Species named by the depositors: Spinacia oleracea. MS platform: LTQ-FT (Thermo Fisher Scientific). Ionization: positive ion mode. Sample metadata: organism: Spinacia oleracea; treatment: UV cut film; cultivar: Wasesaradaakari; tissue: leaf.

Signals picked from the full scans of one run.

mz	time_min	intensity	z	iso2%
1110.141	20.22	1.5e4	-	-
971.749	20.22	1.1e4	-	-
970.747	20.22	8.8e3	-	-
706.617	20.22	8.5e3	-	-
649.334	20.22	8.2e3	-	-
707.002	20.24	2.1e4	-	-
1109.857	20.24	1.9e4	-	-
778.699	20.24	1.8e4	-	-
764.607	20.24	1.7e4	-	-
359.738	20.24	1.2e4	-	-
1109.711	20.24	9.1e3	-	-
368.569	20.24	9.0e3	-	-
502.588	20.28	1.9e4	-	-
394.888	20.28	1.6e4	-	-
706.182	20.28	1.5e4	-	-
764.494	20.28	1.3e4	-	-
425.267	20.28	1.3e4	-	-
688.447	20.28	1.3e4	-	-
552.856	20.28	1.1e4	-	-
777.801	20.28	9.2e3	1	-
614.280	20.28	9.2e3	-	-
641.220	20.31	2.8e4	-	-
350.117	20.31	2.7e4	-	-
647.417	20.31	9.2e3	-	-
1171.509	20.34	1.6e4	-	-
1120.733	20.34	1.3e4	-	-
266.233	20.34	8.6e3	-	-
789.744	20.37	2.1e4	-	-
411.129	20.37	2.0e4	-	-
446.167	20.37	1.0e4	-	-
551.854	20.40	1.1e4	-	-
691.054	20.43	2.1e4	-	-
519.244	20.43	2.0e4	-	-
536.271	20.43	2.0e4	-	-
906.133	20.43	1.7e4	-	-
1139.657	20.43	1.6e4	-	-
575.235	20.43	1.3e4	-	-
593.245	20.43	1.3e4	-	-
649.235	20.43	9.1e3	-	-
691.023	20.46	2.2e4	-	-
